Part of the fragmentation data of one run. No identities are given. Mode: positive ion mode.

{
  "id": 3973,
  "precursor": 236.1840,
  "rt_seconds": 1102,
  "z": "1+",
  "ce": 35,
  "peak_list": [[151.167,7],[166.083,100],[221.224,4]]
}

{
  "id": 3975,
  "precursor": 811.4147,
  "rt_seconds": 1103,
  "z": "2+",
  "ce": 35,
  "peak_list": [[666.084,17],[680.089,85],[681.050,15],[722.636,22],[736.313,85],[737.012,100],[787.866,18],[788.502,14],[793.098,11],[801.748,9],[1065.435,11],[1164.538,30],[1165.561,16],[1221.593,9]]
}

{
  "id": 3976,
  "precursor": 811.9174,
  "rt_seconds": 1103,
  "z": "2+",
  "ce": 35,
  "peak_list": [[666.181,11],[680.256,48],[681.075,21],[723.069,16],[736.791,100],[737.506,48],[788.383,23],[789.150,10],[793.696,11],[802.187,9],[1066.509,8],[1164.552,7],[1165.580,21],[1166.553,9]]
}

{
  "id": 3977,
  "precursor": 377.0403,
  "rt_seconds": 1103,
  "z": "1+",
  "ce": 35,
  "peak_list": [[307.961,32],[308.968,100]]
}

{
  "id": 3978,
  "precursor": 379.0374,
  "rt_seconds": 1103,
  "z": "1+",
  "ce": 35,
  "peak_list": [[310.118,43],[311.018,100]]
}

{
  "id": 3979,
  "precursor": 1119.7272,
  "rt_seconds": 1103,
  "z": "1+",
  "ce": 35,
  "peak_list": [[664.269,100],[950.631,66],[995.408,71]]
}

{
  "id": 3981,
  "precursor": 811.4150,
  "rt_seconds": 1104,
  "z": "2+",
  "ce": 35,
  "peak_list": [[666.076,9],[680.070,48],[680.983,11],[722.378,7],[723.070,6],[736.616,100],[737.564,15],[788.116,15],[789.116,6],[801.800,6],[1065.466,5],[1164.547,12],[1165.571,10],[1221.607,7]]
}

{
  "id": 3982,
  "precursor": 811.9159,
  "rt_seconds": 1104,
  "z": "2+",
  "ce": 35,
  "peak_list": [[666.260,11],[680.238,45],[681.099,21],[723.038,17],[736.831,100],[737.581,33],[788.540,27],[794.077,7],[802.171,12],[1066.415,7],[1164.627,9],[1165.578,19],[1166.500,7],[1222.626,7]]
}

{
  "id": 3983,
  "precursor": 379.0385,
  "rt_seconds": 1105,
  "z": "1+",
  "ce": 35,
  "peak_list": [[309.997,33],[310.963,100]]
}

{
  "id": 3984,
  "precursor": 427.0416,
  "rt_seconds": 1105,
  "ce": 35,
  "peak_list": [[278.092,14],[279.051,4],[354.151,7],[367.890,5],[380.053,3],[383.038,10],[384.188,4],[394.933,6],[397.097,4],[398.889,4],[409.039,13],[410.939,100],[412.043,28],[418.395,5]]
}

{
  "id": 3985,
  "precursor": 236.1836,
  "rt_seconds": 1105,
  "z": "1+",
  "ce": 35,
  "peak_list": [[151.169,8],[166.068,100],[221.224,4]]
}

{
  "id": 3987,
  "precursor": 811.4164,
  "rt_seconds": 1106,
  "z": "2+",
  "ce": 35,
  "peak_list": [[666.116,26],[679.843,52],[680.445,36],[681.070,14],[722.413,13],[723.069,14],[736.333,100],[737.068,92],[787.848,15],[788.613,22],[801.740,12],[1065.508,14],[1164.517,28],[1165.507,16]]
}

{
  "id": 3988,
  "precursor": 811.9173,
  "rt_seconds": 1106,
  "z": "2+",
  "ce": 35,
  "peak_list": [[666.182,9],[680.426,51],[722.824,10],[736.967,100],[737.949,9],[788.322,12],[789.050,7],[793.662,9],[802.202,9],[1066.536,6],[1164.581,7],[1165.525,15],[1166.591,5],[1222.545,7]]
}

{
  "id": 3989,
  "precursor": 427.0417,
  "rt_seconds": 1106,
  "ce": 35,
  "peak_list": [[278.200,15],[279.191,4],[333.359,4],[351.189,4],[352.315,3],[380.329,12],[382.998,5],[383.929,3],[394.849,4],[396.037,7],[408.284,5],[409.146,7],[410.947,100],[411.918,23]]
}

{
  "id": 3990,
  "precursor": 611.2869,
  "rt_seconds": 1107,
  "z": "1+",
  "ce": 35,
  "peak_list": [[195.166,14],[366.286,12],[368.161,7],[369.229,9],[397.262,46],[398.243,94],[399.242,22],[436.259,8],[437.174,12],[448.250,47],[449.230,100],[450.216,28],[578.254,34],[579.300,12]]
}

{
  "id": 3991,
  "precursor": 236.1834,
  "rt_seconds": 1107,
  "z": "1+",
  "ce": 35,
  "peak_list": [[86.063,40],[87.092,26],[151.155,9],[166.104,100],[221.076,4]]
}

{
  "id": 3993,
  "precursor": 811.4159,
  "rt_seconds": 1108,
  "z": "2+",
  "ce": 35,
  "peak_list": [[666.066,11],[680.089,48],[681.028,10],[722.542,10],[728.077,5],[736.559,100],[737.639,23],[788.145,17],[793.094,6],[801.713,7],[1065.513,7],[1164.560,14],[1165.529,10],[1221.538,5]]
}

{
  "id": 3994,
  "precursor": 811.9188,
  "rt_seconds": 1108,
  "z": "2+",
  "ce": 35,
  "peak_list": [[666.220,8],[679.866,7],[680.539,40],[723.077,14],[737.007,100],[738.017,6],[788.344,13],[789.053,9],[793.643,7],[802.289,7],[1164.501,6],[1165.581,16],[1166.551,5],[1222.567,6]]
}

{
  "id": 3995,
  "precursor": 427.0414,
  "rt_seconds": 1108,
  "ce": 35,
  "peak_list": [[204.045,3],[278.233,19],[279.285,5],[354.880,3],[367.980,3],[380.225,8],[381.055,8],[383.015,8],[385.138,4],[386.138,5],[399.261,5],[409.160,9],[410.917,100],[412.065,27]]
}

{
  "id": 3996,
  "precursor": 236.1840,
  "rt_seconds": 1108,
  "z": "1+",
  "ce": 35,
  "peak_list": [[86.111,44],[87.084,26],[151.056,9],[166.088,100],[208.045,1],[221.121,4]]
}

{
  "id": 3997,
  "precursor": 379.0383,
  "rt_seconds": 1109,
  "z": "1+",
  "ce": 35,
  "peak_list": [[309.980,35],[310.957,100],[337.915,1]]
}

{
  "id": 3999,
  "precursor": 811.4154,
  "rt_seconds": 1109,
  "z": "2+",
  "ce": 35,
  "peak_list": [[666.087,11],[680.099,47],[681.064,9],[722.412,9],[723.065,5],[736.551,100],[737.615,23],[788.087,17],[793.618,7],[801.649,5],[1065.482,8],[1164.589,16],[1165.576,9],[1221.558,7]]
}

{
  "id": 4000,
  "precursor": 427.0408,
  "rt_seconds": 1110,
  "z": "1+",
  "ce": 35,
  "peak_list": [[278.163,33],[339.101,7],[366.170,8],[367.186,7],[380.100,15],[381.092,24],[385.940,7],[395.074,9],[398.104,8],[409.039,13],[410.276,12],[411.039,100],[412.096,56],[413.385,9]]
}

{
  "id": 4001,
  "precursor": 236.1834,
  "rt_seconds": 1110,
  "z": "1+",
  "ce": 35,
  "peak_list": [[86.110,37],[87.106,22],[151.184,7],[166.094,100],[207.938,1],[221.116,4]]
}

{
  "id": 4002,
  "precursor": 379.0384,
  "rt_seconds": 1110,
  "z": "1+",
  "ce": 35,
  "peak_list": [[310.006,34],[310.977,100]]
}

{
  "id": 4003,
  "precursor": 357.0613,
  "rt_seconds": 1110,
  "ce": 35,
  "peak_list": [[325.004,11],[339.106,100],[340.972,13],[342.890,1]]
}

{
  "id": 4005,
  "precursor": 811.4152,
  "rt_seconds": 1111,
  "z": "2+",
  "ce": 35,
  "peak_list": [[665.762,7],[666.537,8],[680.089,46],[680.984,9],[722.638,12],[736.620,100],[737.532,16],[788.061,15],[793.555,9],[801.758,7],[1065.509,7],[1164.546,13],[1165.514,11],[1221.523,7]]
}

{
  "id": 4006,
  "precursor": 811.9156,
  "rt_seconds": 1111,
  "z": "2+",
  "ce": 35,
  "peak_list": [[666.560,15],[680.265,47],[681.049,18],[722.937,17],[736.785,100],[737.519,43],[788.535,25],[793.754,12],[802.218,12],[1066.531,9],[1164.666,10],[1165.559,18],[1166.473,8],[1222.617,9]]
}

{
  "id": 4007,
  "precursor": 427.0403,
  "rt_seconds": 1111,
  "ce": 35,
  "peak_list": [[278.196,15],[310.208,3],[380.138,17],[381.149,19],[383.038,9],[385.885,5],[395.069,4],[395.953,6],[398.017,6],[398.807,5],[408.673,8],[410.359,11],[411.046,100],[412.109,28]]
}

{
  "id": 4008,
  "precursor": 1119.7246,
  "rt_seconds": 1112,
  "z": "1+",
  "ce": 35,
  "peak_list": [[743.556,42],[1004.980,100],[1038.492,42],[1101.115,13],[1101.719,21]]
}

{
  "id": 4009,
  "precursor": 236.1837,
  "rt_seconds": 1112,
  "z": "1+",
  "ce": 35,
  "peak_list": [[86.103,46],[87.106,25],[151.149,7],[166.131,100],[221.067,3]]
}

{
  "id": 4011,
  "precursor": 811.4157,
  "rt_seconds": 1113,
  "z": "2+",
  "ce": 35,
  "peak_list": [[666.054,20],[679.829,40],[680.510,49],[722.630,19],[736.314,80],[737.024,100],[788.149,23],[789.137,10],[793.249,12],[801.671,10],[1065.482,8],[1164.537,22],[1165.575,17],[1221.626,9]]
}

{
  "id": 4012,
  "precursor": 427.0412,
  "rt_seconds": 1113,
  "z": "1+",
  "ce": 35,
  "peak_list": [[278.185,17],[279.173,4],[341.226,3],[352.342,3],[366.160,3],[380.045,14],[381.028,6],[382.676,4],[394.777,5],[396.075,4],[398.030,4],[409.044,6],[410.886,100],[412.038,42]]
}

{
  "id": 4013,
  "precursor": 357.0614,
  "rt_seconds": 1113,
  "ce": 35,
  "peak_list": [[325.060,10],[339.075,100],[340.986,15],[343.060,2]]
}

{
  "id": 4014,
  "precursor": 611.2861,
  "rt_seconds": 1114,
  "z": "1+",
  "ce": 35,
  "peak_list": [[195.108,14],[366.289,13],[368.404,7],[369.303,10],[397.341,52],[398.284,96],[399.262,22],[436.295,8],[437.210,13],[448.259,46],[449.247,100],[450.281,22],[578.316,34],[579.292,11]]
}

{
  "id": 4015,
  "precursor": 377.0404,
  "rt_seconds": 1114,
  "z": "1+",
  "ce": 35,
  "peak_list": [[307.968,33],[309.001,100],[344.885,1],[361.014,3]]
}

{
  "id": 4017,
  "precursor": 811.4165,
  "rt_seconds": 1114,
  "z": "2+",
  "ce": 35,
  "peak_list": [[665.781,7],[666.527,7],[680.087,45],[681.016,10],[722.621,14],[736.632,100],[737.509,24],[788.101,19],[793.518,9],[1065.491,8],[1066.575,4],[1164.582,14],[1165.641,9],[1221.622,6]]
}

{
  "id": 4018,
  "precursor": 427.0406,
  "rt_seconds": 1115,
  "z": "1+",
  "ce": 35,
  "peak_list": [[278.092,9],[279.159,4],[352.166,2],[380.000,5],[380.973,3],[382.294,2],[382.953,5],[385.930,1],[394.984,6],[397.903,2],[400.152,1],[408.932,3],[410.907,100],[411.920,37]]
}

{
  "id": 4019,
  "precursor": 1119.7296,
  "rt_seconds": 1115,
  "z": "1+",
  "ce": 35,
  "peak_list": [[741.815,49],[957.962,44],[1089.097,56],[1096.130,100],[1105.415,37],[1106.311,32]]
}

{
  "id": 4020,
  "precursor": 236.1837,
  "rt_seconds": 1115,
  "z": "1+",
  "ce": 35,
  "peak_list": [[86.106,41],[87.117,25],[151.181,8],[166.119,100],[221.205,3]]
}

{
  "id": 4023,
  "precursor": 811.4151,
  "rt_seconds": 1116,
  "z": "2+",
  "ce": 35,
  "peak_list": [[665.795,6],[666.534,8],[680.105,42],[681.030,7],[722.650,9],[727.910,5],[736.740,100],[788.115,14],[793.338,7],[801.724,5],[1065.501,6],[1164.544,12],[1165.517,8],[1221.534,6]]
}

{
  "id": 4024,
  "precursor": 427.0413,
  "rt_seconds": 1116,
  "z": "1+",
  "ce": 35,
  "peak_list": [[278.213,8],[338.010,2],[354.118,3],[366.081,2],[380.196,3],[381.197,3],[382.017,2],[383.124,2],[395.133,5],[396.141,4],[399.028,2],[408.980,2],[410.935,100],[412.046,31]]
}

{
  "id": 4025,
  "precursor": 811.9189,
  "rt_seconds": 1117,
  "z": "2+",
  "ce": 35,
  "peak_list": [[666.433,17],[680.258,50],[681.042,19],[722.964,17],[736.801,100],[737.499,44],[788.551,28],[793.675,10],[802.255,8],[1066.495,8],[1164.573,8],[1165.574,20],[1166.602,5],[1222.602,9]]
}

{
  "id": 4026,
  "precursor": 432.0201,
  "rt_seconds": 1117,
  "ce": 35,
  "peak_list": [[284.019,1],[340.163,1],[343.240,2],[344.123,2],[359.110,3],[386.178,2],[387.295,2],[398.972,64],[400.005,32],[413.098,47],[414.259,33],[415.076,100],[415.970,62],[416.967,4]]
}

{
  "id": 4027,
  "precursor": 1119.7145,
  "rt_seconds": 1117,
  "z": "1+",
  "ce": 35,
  "peak_list": [[492.370,16],[614.859,76],[888.280,15],[891.392,100],[958.612,43],[973.953,89]]
}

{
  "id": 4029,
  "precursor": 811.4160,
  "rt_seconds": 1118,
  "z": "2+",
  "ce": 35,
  "peak_list": [[666.092,23],[680.078,78],[681.037,19],[722.697,21],[727.621,8],[736.296,100],[737.038,89],[788.125,28],[793.602,9],[801.720,9],[1065.458,11],[1164.586,25],[1165.588,18],[1221.517,10]]
}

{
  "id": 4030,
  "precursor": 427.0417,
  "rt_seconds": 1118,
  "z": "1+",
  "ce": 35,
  "peak_list": [[278.141,8],[365.670,2],[380.042,2],[381.084,2],[382.961,2],[385.143,2],[394.941,5],[396.042,1],[409.168,2],[410.955,100],[411.993,25],[412.961,2]]
}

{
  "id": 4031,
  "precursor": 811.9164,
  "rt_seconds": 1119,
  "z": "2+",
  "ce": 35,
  "peak_list": [[666.253,10],[679.882,7],[680.509,35],[722.885,10],[736.975,100],[738.037,8],[788.405,14],[789.042,7],[793.650,10],[802.144,8],[1164.580,6],[1165.556,15],[1166.561,6],[1222.589,7]]
}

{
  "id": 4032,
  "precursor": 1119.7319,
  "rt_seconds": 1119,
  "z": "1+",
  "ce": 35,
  "peak_list": [[1032.686,37],[1044.652,78],[1116.289,100]]
}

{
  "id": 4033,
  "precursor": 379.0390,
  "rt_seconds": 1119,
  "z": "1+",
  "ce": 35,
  "peak_list": [[310.009,29],[310.993,100]]
}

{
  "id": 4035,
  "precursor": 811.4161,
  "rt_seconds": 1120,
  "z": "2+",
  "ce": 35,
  "peak_list": [[665.812,8],[680.092,55],[680.983,10],[722.383,8],[723.039,11],[736.578,100],[737.497,19],[788.164,20],[793.224,10],[801.825,8],[1065.467,8],[1164.530,17],[1165.510,12],[1221.599,8]]
}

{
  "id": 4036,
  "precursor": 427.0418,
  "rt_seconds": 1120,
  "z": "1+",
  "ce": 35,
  "peak_list": [[278.171,10],[351.139,2],[352.324,2],[353.970,2],[365.954,2],[379.987,2],[381.013,3],[382.963,3],[394.997,4],[396.039,5],[408.701,3],[409.367,2],[410.985,100],[412.082,30]]
}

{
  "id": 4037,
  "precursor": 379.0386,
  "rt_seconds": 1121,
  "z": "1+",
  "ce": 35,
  "peak_list": [[309.958,33],[310.944,100]]
}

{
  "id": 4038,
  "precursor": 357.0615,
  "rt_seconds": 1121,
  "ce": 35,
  "peak_list": [[325.079,11],[339.054,100],[340.913,15],[342.921,2]]
}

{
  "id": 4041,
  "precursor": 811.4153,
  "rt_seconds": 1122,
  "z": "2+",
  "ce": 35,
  "peak_list": [[665.744,10],[680.086,45],[681.046,8],[722.661,17],[736.618,100],[737.473,20],[788.111,16],[793.143,8],[794.093,5],[801.714,6],[1065.484,7],[1164.574,17],[1165.545,11],[1221.543,6]]
}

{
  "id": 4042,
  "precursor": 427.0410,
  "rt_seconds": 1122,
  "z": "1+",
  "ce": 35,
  "peak_list": [[278.119,8],[279.094,2],[366.217,2],[368.003,1],[380.365,2],[381.180,2],[382.846,2],[395.070,5],[396.128,2],[398.986,1],[409.062,3],[410.909,100],[411.919,32],[412.898,1]]
}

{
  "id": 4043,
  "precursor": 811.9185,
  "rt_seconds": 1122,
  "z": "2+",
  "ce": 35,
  "peak_list": [[666.295,15],[680.325,62],[681.065,18],[723.131,18],[736.803,100],[737.517,49],[788.508,30],[794.150,9],[802.165,13],[1066.545,9],[1164.533,10],[1165.529,22],[1166.575,9],[1222.615,10]]
}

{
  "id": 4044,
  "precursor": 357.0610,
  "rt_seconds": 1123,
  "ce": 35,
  "peak_list": [[325.029,10],[339.096,100],[340.984,16],[342.826,2]]
}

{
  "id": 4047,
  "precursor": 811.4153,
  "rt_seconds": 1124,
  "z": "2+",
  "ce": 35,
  "peak_list": [[665.809,5],[666.545,8],[680.108,47],[681.004,10],[722.743,13],[736.619,100],[737.462,16],[788.154,19],[793.185,7],[801.834,7],[1065.468,7],[1164.547,14],[1165.522,9],[1221.583,6]]
}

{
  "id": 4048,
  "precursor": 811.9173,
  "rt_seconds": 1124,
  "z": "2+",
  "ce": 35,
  "peak_list": [[666.421,22],[679.983,18],[680.609,47],[723.098,16],[728.216,7],[736.792,100],[737.520,54],[788.597,22],[789.436,7],[794.186,11],[802.347,9],[1164.642,11],[1165.558,18],[1166.560,10]]
}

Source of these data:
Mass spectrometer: LTQ-FT (Thermo Fisher Scientific)
Sample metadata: a blank or control run
Project: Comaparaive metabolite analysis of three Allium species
